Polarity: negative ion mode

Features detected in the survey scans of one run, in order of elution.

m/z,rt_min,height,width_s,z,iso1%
200.854,13.87,2.5e1,7,-,-
195.806,13.88,8.1e0,3,-,-
144.923,13.89,1.5e1,7,-,-
141.867,13.89,4.1e0,5,-,-
137.010,13.89,2.4e1,30,-,-
190.831,13.89,4.1e0,4,-,-
405.268,13.90,2.2e1,5,-,-
485.291,13.91,3.3e1,5,-,-
102.931,13.91,1.6e1,4,-,-
172.829,13.93,2.1e1,7,-,-
135.896,13.93,8.7e0,4,-,-
125.927,13.94,2.2e1,5,-,-
113.930,13.94,1.4e1,12,-,-
272.787,13.94,1.2e1,4,-,-
926.275,13.94,5.1e0,4,-,-
174.830,13.95,9.1e0,6,-,-
138.868,13.95,3.0e0,5,-,-
200.857,13.96,2.7e1,7,-,-
174.867,13.96,1.4e1,4,-,-
170.835,13.97,2.9e1,17,-,-
118.926,13.97,1.2e1,5,-,-
103.919,13.97,4.1e0,5,-,-
197.812,13.98,8.3e0,3,-,-
125.870,13.98,6.6e0,6,-,-
447.260,13.98,6.1e0,4,-,-
789.446,13.98,6.1e0,3,-,-
145.928,13.98,5.1e0,9,-,-
855.516,13.98,4.1e0,4,-,-
184.868,13.99,8.1e0,4,-,-
311.168,13.99,7.1e0,4,-,-
127.875,13.99,6.1e0,5,-,-
137.008,14.00,2.1e1,20,-,-
112.988,14.00,1.1e1,8,-,-
142.944,14.00,7.1e0,9,-,-
457.802,14.00,5.1e0,3,-,-
325.182,14.00,2.7e1,4,-,-
293.180,14.01,1.7e1,3,-,-
135.904,14.01,6.1e0,8,-,-
816.491,14.02,1.1e1,7,-,-
161.875,14.02,1.1e1,5,-,-
197.803,14.02,8.1e0,5,-,-
199.852,14.03,3.5e1,11,-,-
123.903,14.03,9.6e0,7,-,-
265.144,14.03,7.1e0,6,-,-
542.733,14.05,6.1e0,5,-,-
465.322,14.05,6.1e0,3,-,-
178.841,14.06,3.3e0,5,-,-
353.212,14.07,1.2e1,7,-,-
183.848,14.07,5.1e0,5,-,-
183.873,14.08,1.0e1,5,-,-
119.910,14.08,5.1e0,4,-,-
161.864,14.08,5.1e0,4,-,-
146.936,14.09,5.1e0,5,-,-
737.432,14.09,5.1e0,3,-,-
101.935,14.10,1.3e1,4,-,-
831.474,14.10,5.1e0,4,-,-
811.443,14.10,3.0e0,5,-,-
485.284,14.11,3.2e1,16,-,-
137.011,14.11,2.5e1,3,-,-
208.828,14.11,1.0e1,5,-,-
114.938,14.11,2.5e1,8,-,-
293.178,14.11,1.6e1,3,-,-
968.531,14.11,4.1e0,6,-,-
430.293,14.11,4.1e0,5,-,-
135.896,14.12,1.2e1,5,-,-
815.488,14.13,2.3e1,5,-,-
125.933,14.13,2.1e1,6,-,-
118.927,14.13,1.3e1,6,-,-
118.903,14.13,1.1e1,3,-,-
113.926,14.14,9.6e0,7,-,-
183.005,14.14,7.4e0,5,-,-
172.835,14.16,1.9e1,8,-,-
531.120,14.16,3.0e0,3,-,-
174.829,14.17,1.0e1,9,-,-
153.876,14.17,7.1e0,4,-,-
206.828,14.17,7.1e0,3,-,-
125.874,14.17,6.1e0,6,-,-
405.267,14.18,2.7e1,13,-,-
123.905,14.18,8.1e0,3,-,-
815.508,14.20,2.4e1,7,-,-
326.193,14.20,1.0e1,4,-,-
118.902,14.22,1.4e1,5,-,-
343.711,14.22,3.0e0,3,-,-
178.866,14.23,1.1e1,3,-,-
705.461,14.23,8.1e0,5,-,-
429.802,14.24,4.1e0,5,-,-
162.841,14.25,1.1e1,4,-,-
184.857,14.25,1.0e1,4,-,-
174.865,14.26,2.3e1,13,-,-
136.894,14.26,2.2e1,11,-,-
752.537,14.26,7.1e0,3,-,-
113.925,14.27,1.4e1,5,-,-
112.990,14.27,1.4e1,5,-,-
308.741,14.27,5.2e0,4,-,-
199.853,14.28,3.6e1,10,-,-
125.876,14.28,4.1e0,3,-,-
815.500,14.29,2.3e1,9,-,-
144.922,14.30,2.5e1,3,-,-
234.821,14.30,1.3e1,5,-,-
112.985,14.31,1.3e1,3,-,-
160.921,14.31,4.1e0,5,-,-
168.840,14.33,2.0e1,10,-,-
183.861,14.33,9.0e0,9,-,-
476.200,14.33,4.1e0,4,-,-
293.186,14.34,1.2e1,5,-,-
199.850,14.35,3.1e1,4,-,-
293.181,14.36,2.3e1,5,-,-
421.225,14.36,1.5e1,6,-,-
142.939,14.36,8.1e0,3,-,-
159.884,14.36,8.1e0,3,-,-
197.816,14.37,1.1e1,8,-,-
123.906,14.38,7.8e0,4,-,-
117.926,14.39,3.8e1,7,-,-
102.936,14.40,1.7e1,5,-,-
208.828,14.40,1.3e1,3,-,-
263.172,14.41,7.1e0,3,-,-
114.935,14.43,2.0e1,9,-,-
113.927,14.43,1.7e1,3,-,-
137.007,14.43,1.4e1,6,-,-
234.828,14.43,1.0e1,5,-,-
125.903,14.44,9.1e0,4,-,-
925.233,14.44,7.1e0,4,-,-
742.493,14.45,1.0e1,3,-,-
101.933,14.46,2.5e1,13,-,-
137.010,14.46,1.9e1,9,-,-
172.831,14.46,1.9e1,4,-,-
293.185,14.46,1.4e1,5,-,-
831.492,14.47,6.1e0,5,-,-
486.284,14.48,9.1e0,13,-,-
325.185,14.49,3.7e1,5,-,-
170.836,14.49,2.2e1,8,-,-
741.487,14.49,1.6e1,7,-,-
265.148,14.49,7.1e0,7,-,-
125.928,14.51,3.0e1,36,-,-
925.221,14.54,9.1e0,7,-,-
136.894,14.55,3.3e1,24,-,-
112.987,14.56,1.8e1,17,-,-
321.207,14.56,6.1e0,3,-,-
325.184,14.57,3.9e1,3,-,-
137.007,14.57,2.0e1,4,-,-
183.011,14.57,4.1e0,4,-,-
114.939,14.58,2.0e1,9,-,-
234.824,14.58,1.6e1,4,-,-
208.829,14.59,1.4e1,7,-,-
172.872,14.59,1.4e1,7,-,-
126.932,14.60,6.1e0,4,-,-
176.864,14.60,1.2e1,8,-,-
339.213,14.60,9.1e0,4,-,-
816.495,14.61,1.6e1,8,-,-
101.928,14.61,1.5e1,2,-,-
199.852,14.62,3.8e1,13,-,-
101.936,14.62,2.3e1,6,-,-
197.864,14.64,1.1e1,3,-,-
141.927,14.64,9.1e0,3,-,-
178.865,14.64,8.1e0,6,-,-
325.188,14.65,3.8e1,4,-,-
326.187,14.65,1.0e1,5,-,-
200.850,14.65,2.7e1,5,-,-
816.515,14.65,1.1e1,7,-,-
421.230,14.66,2.2e1,5,-,-
113.928,14.66,1.6e1,9,-,-
172.874,14.68,1.0e1,4,-,-
172.836,14.69,1.7e1,5,-,-
293.177,14.69,1.6e1,4,-,-
170.840,14.71,1.6e1,5,-,-
183.857,14.71,7.9e0,9,-,-
101.930,14.72,1.8e1,4,-,-
234.819,14.72,1.5e1,5,-,-
123.900,14.72,1.1e1,5,-,-
272.784,14.72,1.0e1,5,-,-
585.354,14.72,6.1e0,6,-,-
321.228,14.72,4.1e0,4,-,-
325.187,14.74,4.1e1,8,-,-
485.294,14.74,2.7e1,9,-,-
265.138,14.74,6.1e0,4,-,-
529.707,14.74,4.1e0,4,-,-
1016.282,14.75,4.1e0,5,-,-
137.004,14.76,1.5e1,7,-,-
144.924,14.76,3.4e1,28,-,-
136.891,14.76,3.2e1,4,-,-
102.935,14.76,1.5e1,6,-,-
197.809,14.76,1.3e1,8,-,-
713.178,14.76,9.1e0,4,-,-
118.929,14.77,1.9e1,6,-,-
176.861,14.77,1.1e1,5,-,-
276.790,14.77,9.1e0,5,-,-
344.872,14.77,9.1e0,5,-,-
218.848,14.77,8.1e0,4,-,-
293.183,14.78,2.7e1,5,-,-
326.195,14.78,1.0e1,6,-,-
308.755,14.78,9.1e0,4,-,-
200.856,14.79,3.1e1,6,-,-
815.508,14.79,2.9e1,11,-,-
486.291,14.80,1.0e1,3,-,-
716.539,14.82,5.1e0,7,-,-
925.202,14.83,7.1e0,3,-,-
136.893,14.84,3.2e1,3,-,-
123.907,14.84,7.9e0,3,-,-
125.928,14.87,3.8e1,7,-,-
125.900,14.87,8.3e0,7,-,-
